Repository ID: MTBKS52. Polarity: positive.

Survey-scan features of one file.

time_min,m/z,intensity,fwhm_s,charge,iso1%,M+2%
1.29,127.042,2.4e1,10,-,-,-
1.29,127.038,2.5e1,6,-,-,-
1.30,101.023,1.5e1,8,-,-,-
1.32,112.051,5.8e1,3,-,-,-
1.32,356.159,5.7e1,3,-,-,-
1.32,173.092,3.5e1,4,-,-,-
1.32,115.040,2.4e1,12,-,-,-
1.32,101.027,1.4e1,4,-,-,-
1.33,386.032,5.7e1,4,-,-,-
1.34,124.039,6.8e1,3,-,-,-
1.34,145.051,1.8e1,5,-,-,-
1.34,440.013,2.0e1,3,-,-,-
1.37,409.023,6.0e1,6,-,-,-
1.37,557.117,2.4e1,2,-,-,-
1.37,431.943,2.4e1,4,-,-,-
1.37,113.966,1.4e1,13,-,-,-
1.38,589.064,5.4e1,6,-,-,-
1.38,495.015,1.7e1,3,-,-,-
1.39,383.076,4.1e1,6,-,-,-
1.39,440.972,3.3e1,5,-,-,-
1.39,391.981,3.1e1,5,-,-,-
1.39,426.014,1.4e1,4,-,-,-
1.40,215.018,3.9e1,4,-,-,-
1.40,588.063,3.6e1,6,-,-,-
1.40,420.971,3.3e1,5,-,-,-
1.40,127.044,2.7e1,6,-,-,-
1.41,426.004,2.8e1,4,-,-,-
1.42,451.983,2.6e1,5,-,-,-
1.42,102.055,2.0e1,4,-,-,-
1.43,104.054,7.1e1,5,-,-,-
1.43,453.965,2.6e1,4,-,-,-
1.43,127.039,1.7e1,7,-,-,-
1.43,492.180,1.6e1,5,-,-,-
1.45,365.100,1.9e1,4,-,-,-
1.45,151.066,1.7e1,5,-,-,-
1.46,396.022,1.6e1,3,-,-,-
1.46,410.015,1.4e1,4,-,-,-
1.46,123.012,1.4e1,4,-,-,-
1.47,431.952,2.7e1,3,-,-,-
1.47,189.040,1.8e1,5,-,-,-
1.47,308.087,1.8e1,3,-,-,-
1.49,405.988,7.2e1,3,-,-,-
1.49,243.997,4.7e1,5,-,-,-
1.49,123.010,3.6e1,2,-,-,-
1.49,147.078,3.2e1,4,-,-,-
1.49,134.044,2.8e1,4,-,-,-
1.49,171.023,1.6e1,8,-,-,-
1.49,145.054,1.3e1,4,-,-,-
1.50,307.077,3.9e1,5,-,-,-
1.50,588.072,2.9e1,5,-,-,-
1.50,187.022,2.8e1,5,-,-,-
1.51,189.123,5.5e1,4,-,-,-
1.51,187.109,4.8e1,7,-,-,-
1.51,385.067,3.6e1,3,-,-,-
1.51,442.976,3.6e1,4,-,-,-
1.51,140.011,3.2e1,4,-,-,-
1.51,631.014,2.8e1,3,-,-,-
1.51,116.073,1.9e1,5,-,-,-
1.51,215.018,7.0e1,4,-,-,-
1.51,193.033,5.3e1,3,-,-,-
1.51,391.983,4.3e1,5,-,-,-
1.51,435.986,3.3e1,4,-,-,-
1.51,347.976,2.1e1,6,-,-,-
1.51,365.092,1.7e1,3,-,-,-
1.52,406.150,7.0e1,4,-,-,-
1.52,248.035,3.7e1,3,-,-,-
1.53,586.143,5.1e1,3,-,-,-
1.53,457.109,2.3e1,3,-,-,-
1.53,613.153,2.0e1,2,-,-,-
1.53,591.056,1.5e1,4,1,34,-
1.53,338.580,1.3e1,5,-,-,-
1.54,348.073,6.2e1,7,-,-,-
1.54,229.155,5.8e1,4,-,-,-
1.54,589.064,3.3e1,3,-,-,-
1.54,175.113,3.1e1,4,-,-,-
1.54,201.958,2.0e1,14,-,-,-
1.54,106.052,1.4e1,6,-,-,-
1.54,314.980,1.4e1,3,-,-,-
1.56,246.146,3.1e1,7,-,-,-
1.56,453.000,1.4e1,4,-,-,-
1.57,127.042,1.8e1,3,-,-,-
1.57,383.070,1.6e1,8,-,-,-
1.57,185.009,1.3e1,2,-,-,-
1.58,153.040,2.3e1,4,-,-,-
1.59,147.077,1.7e1,7,-,-,-
1.60,277.027,3.3e1,4,-,-,-
1.62,365.116,1.3e1,5,-,-,-
1.62,451.975,1.3e1,6,-,-,-
1.63,130.965,2.4e1,7,-,-,-
1.64,128.954,1.6e1,4,-,-,-
1.65,228.966,3.2e1,4,-,-,-
1.65,113.966,2.7e1,8,-,-,-
1.66,170.085,3.9e1,8,-,-,-
1.67,113.035,1.7e1,3,-,-,-
1.67,275.988,1.5e1,7,-,-,-
1.67,360.131,1.3e1,3,-,-,-
1.67,182.082,3.3e1,6,-,-,-
1.67,152.068,1.8e1,5,-,-,-
1.68,139.006,3.3e1,8,-,-,-
1.73,305.997,1.3e1,4,-,-,-
